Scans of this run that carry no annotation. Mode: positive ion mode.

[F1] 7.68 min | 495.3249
strong (>30%): 495.3241
medium (5-30%): 164.1504 169.0907 292.7263 332.1915 361.7856 384.1774 437.3690 453.9780 461.0663 493.2519 493.3258 493.3845 493.5879

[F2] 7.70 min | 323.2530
strong (>30%): 97.9660 109.0984 159.0800 183.0834 184.2190 214.8820 281.1595 285.2155 289.2803 305.2044 317.1943 321.1733
medium (5-30%): 151.1507 182.9972

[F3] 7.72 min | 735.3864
strong (>30%): 615.4532 616.4502 735.3870
medium (5-30%): 171.0738 177.0898 223.2060 230.1611 281.0992 287.1480 348.3298 371.1623 406.1980 625.5384 676.3861

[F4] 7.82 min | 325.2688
strong (>30%): 325.2690
medium (5-30%): 125.0911 252.3136 263.8266 285.2717 286.2982
weak (<5%): 214.2430 254.7792 257.7136 284.2979 311.2768

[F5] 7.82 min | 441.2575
strong (>30%): 251.1515 441.2583
medium (5-30%): 107.0888 121.0965 133.1001 149.1310 183.1449 227.2470 233.1840 326.2755 387.3119 421.3262 439.3184 439.4060

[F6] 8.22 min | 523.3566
strong (>30%): 523.3604
medium (5-30%): 123.0388 162.0208 254.0089 255.8807 270.3112 288.2391 365.2664 381.2766 429.7034 465.3382 483.3442 499.3854 521.3597

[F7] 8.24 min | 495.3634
strong (>30%): 495.3628
medium (5-30%): 122.0582 216.8942 226.9568 259.0133 263.1297 310.3480 316.2064 358.1647 381.2267 395.2937 423.1721 425.2382 441.5337

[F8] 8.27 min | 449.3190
strong (>30%): 449.3235
medium (5-30%): 149.1265 157.1104 165.0851 187.1235 229.1508 260.0327 293.2375 308.3733 332.9140 381.2937 382.3032 393.9490 447.3362

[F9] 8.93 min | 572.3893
strong (>30%): 136.0071 159.1177 180.9916 232.1191 296.3714 297.1806 427.3749 437.1906 525.3234 555.4078 569.4976 569.8587 570.3687 572.3978

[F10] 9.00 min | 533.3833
strong (>30%): 533.3781
medium (5-30%): 152.1140 196.7881 226.9406 235.1278 337.1036 396.9771 443.2625 499.3270 500.3237 513.9537 531.3730 531.5275 531.8826

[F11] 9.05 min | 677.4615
strong (>30%): 203.0325 254.9516 321.2305 331.1769 474.9535 549.3734 561.4186 663.4597 673.4746 675.4205 675.4647 675.4774 675.9315 677.4550

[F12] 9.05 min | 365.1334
strong (>30%): 226.9480 365.1364
medium (5-30%): 154.0471 158.9677 184.8869 206.1412 229.0003 294.3362 326.3555 339.3767 342.3421 349.1926 363.1881 363.3019

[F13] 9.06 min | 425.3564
strong (>30%): 425.3598
medium (5-30%): 159.1174 173.1208 253.2949 339.2735
weak (<5%): 183.1101 191.1773 207.0592 217.1899 234.8864 267.2617 289.3376 323.1091 344.2223

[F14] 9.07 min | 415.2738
strong (>30%): 413.2717 413.2817 415.2799
medium (5-30%): 151.1065 186.0413 205.9866 226.9444 384.2046 395.3681 397.3539 412.4514 413.3269 413.3691

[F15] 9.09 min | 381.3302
strong (>30%): 381.3337
medium (5-30%): 147.9399 245.1068 269.8542 282.3179 315.2326 377.2292

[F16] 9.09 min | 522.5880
strong (>30%): 121.9610 252.8670 270.3127 272.3317 298.3433 455.3435 465.4863 487.2881
medium (5-30%): 271.3117 320.8732 381.3069 430.9111 509.2296 519.3854

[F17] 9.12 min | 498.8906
strong (>30%): 158.9616 187.0932 193.1304 226.9482 226.9951 228.9610 362.9276 381.3149 383.9273 389.2926 495.8316 497.3640
medium (5-30%): 227.9587 457.3762

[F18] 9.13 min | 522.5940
strong (>30%): 522.5943
medium (5-30%): 279.1039 291.9301 298.3477 299.3492 377.3229 388.9634 433.3076 482.3197 488.8370 489.2992 518.6611 520.3350 520.8891

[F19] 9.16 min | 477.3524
strong (>30%): 477.3568
medium (5-30%): 226.9570 254.9773 331.2607 343.1089 410.0188 434.3575 435.3203 440.3889 458.3490 470.1808 474.3504 475.3212 475.7950

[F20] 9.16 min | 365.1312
strong (>30%): 226.9495 365.1364
medium (5-30%): 110.9923 113.0970 158.9645 165.2133 190.1774 233.7567 237.7877 264.1834 292.8189 297.2393 329.9614 359.3940

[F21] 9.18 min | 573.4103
strong (>30%): 175.0357 229.9534 297.1330 318.1796 328.2285 337.0895 369.0535 471.4593 571.4007 571.7188 573.4160
medium (5-30%): 201.1682 300.8499 464.1969

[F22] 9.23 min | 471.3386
strong (>30%): 471.3440
medium (5-30%): 107.9661 196.9916 200.9473 216.1088 226.9526 236.1264 266.1824 270.9740 378.7737 469.3123 469.3813

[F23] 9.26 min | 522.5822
strong (>30%): 158.0898 160.9706 263.1453 270.3129 271.3180 298.3468 299.3521 437.2648 488.3221 492.8451 520.5300 520.6663
medium (5-30%): 105.0698 223.1346

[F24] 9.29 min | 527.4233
strong (>30%): 527.4309
medium (5-30%): 176.0824 187.0856 213.1381 226.9493 252.8743 268.2686 305.2116 354.7415 393.3176 484.5522 508.2708 524.6715 525.4092

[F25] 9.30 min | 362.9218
strong (>30%): 158.9654 226.9522 227.9624 287.0810
medium (5-30%): 106.0372 109.9650 156.1292 205.0825 247.2500 290.7686 301.1569 308.2093 361.1391 361.3083

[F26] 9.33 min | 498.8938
strong (>30%): 226.9496
medium (5-30%): 192.1060 227.9592 229.9982 270.3163 294.9507 362.9302 365.1402 388.8577 429.2902 430.3053 496.5687 497.2801 497.3452

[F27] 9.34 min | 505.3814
strong (>30%): 505.3847
medium (5-30%): 164.0791 174.1438 252.8836 263.2392 323.8648 331.9886 365.1516 381.2847 429.0222 502.3690 503.3375 503.4045 503.6099

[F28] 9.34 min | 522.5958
strong (>30%): 522.5970
medium (5-30%): 184.8814 195.0969 270.3144 274.9434 298.3455 317.8979 363.9052 488.3314 517.4518 519.3928 519.8179 520.3807 520.5883

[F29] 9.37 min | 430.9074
strong (>30%): 226.9522 227.9527
medium (5-30%): 132.9946 158.9643 225.1788 294.9472 300.1485 303.2877 362.9106 365.1283 393.9802 412.3665 429.3144 429.3622

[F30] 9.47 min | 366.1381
strong (>30%): 305.9760 325.2122 327.3153 366.1426
medium (5-30%): 195.0325 214.8698 300.9728 334.0909 364.3752

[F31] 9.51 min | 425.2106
strong (>30%): 425.2161
medium (5-30%): 211.0795 218.9238 313.0388 325.8876 357.2792 364.1286 369.1477 380.1462 387.9392 397.1548 404.6748 407.3538 423.3225

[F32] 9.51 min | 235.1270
strong (>30%): 235.1293
medium (5-30%): 186.1254 194.0305 211.1228 233.0779

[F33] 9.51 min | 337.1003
strong (>30%): 110.0629 111.1199 171.1127 212.1913 226.9443 227.9528 255.1894 285.9416 303.3083 322.3223 335.1215 335.1506 335.2417
medium (5-30%): 285.8305

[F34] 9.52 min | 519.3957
strong (>30%): 255.0559 270.3164 298.2823 298.3439 299.3420 517.3577 517.3978 519.3990
medium (5-30%): 109.9522 271.3082 319.7262 427.8103 471.4014 516.2790

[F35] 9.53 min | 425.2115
strong (>30%): 425.2132
medium (5-30%): 111.0066 133.1024 183.9377 217.1926 241.1842 252.9622 253.2725 275.0847 407.3697 423.2241
weak (<5%): 186.9272 359.8079

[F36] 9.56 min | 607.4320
strong (>30%): 153.0877 270.9681 298.3451 336.9193 576.3868 599.8487 604.4788 604.9551 605.3698 605.4328 605.6342 607.4351
medium (5-30%): 135.1104 204.2170

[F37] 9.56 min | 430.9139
strong (>30%): 226.9508
medium (5-30%): 143.0860 158.9648 226.9989 227.0738 228.9583 266.0272 294.9418 334.2121 362.9252 372.2604 406.3713 413.3760 420.3477

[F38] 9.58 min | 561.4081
strong (>30%): 559.3928 561.4102
medium (5-30%): 160.1411 216.9233 218.9154 286.9089 337.1071 402.2249 424.8686 493.1153 494.3536 525.3553 544.4952 558.9219

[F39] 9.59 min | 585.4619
strong (>30%): 447.9046 582.4421 583.4829 585.4684
medium (5-30%): 255.2249 275.1283 305.1697 310.8739 319.1826 475.3343 582.6439 582.9370 583.2782 583.8486

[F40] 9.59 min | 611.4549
strong (>30%): 112.0978 200.9590 271.9878 283.2593 369.3779 472.8979 547.7930 574.3240 603.4413 608.0951 608.4166 608.4853 609.4192 609.4560

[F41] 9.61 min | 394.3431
strong (>30%): 134.0941 178.9861 226.9485 243.2693 257.0627 281.9174 323.2560 391.3065 392.2388 394.3455
medium (5-30%): 202.0013 269.1132 313.3914 373.8167

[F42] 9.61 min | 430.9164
strong (>30%): 154.0889 158.9628 159.1175 226.9524 294.9337 429.3157
medium (5-30%): 112.8746 226.7587 227.2775 227.9501 228.9572 362.9186 428.3790 429.0178

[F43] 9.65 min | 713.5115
strong (>30%): 123.1155 164.9134 226.9526 232.9005 244.8889 390.1688 672.0955 701.2646 709.4904 710.0200 710.1367 710.1775 710.5178 711.4420

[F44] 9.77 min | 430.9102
strong (>30%): 226.9509 362.9216
medium (5-30%): 122.9899 128.0898 158.7988 158.9606 250.0177 365.1552 365.6726 369.3584 391.2513 415.3874 429.3228 429.3765

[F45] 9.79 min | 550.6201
strong (>30%): 298.3443 548.6104 550.6273
medium (5-30%): 263.7168 292.8622 294.3115 297.3356 299.3511 383.0699 437.7639 500.3937 548.3294 548.4161 548.6569

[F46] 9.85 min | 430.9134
strong (>30%): 226.9497 362.9261
medium (5-30%): 158.9641 267.0763 278.1470 287.1479 294.9291 362.1263 363.9428 375.1993 400.3107 411.3649 428.2883 429.3407

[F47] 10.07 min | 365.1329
strong (>30%): 226.9492 365.1367
medium (5-30%): 226.8574 228.9607 258.1262 305.7049 324.8394
weak (<5%): 98.9751 296.8611

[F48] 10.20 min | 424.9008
strong (>30%): 220.9297 229.2094 288.9192 294.2451 298.1294 320.9748 357.2169 364.8751 376.2501 400.2165 402.8528 403.2243 416.7893 419.1046

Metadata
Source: Homo sapiens
Acquired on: maXis
Sample: clinical group: healthy; material: skin swab; extract: ethanol-water (1:1); method: electrospray ionization (positive), C18 reverse phase, maXis Impact
Project: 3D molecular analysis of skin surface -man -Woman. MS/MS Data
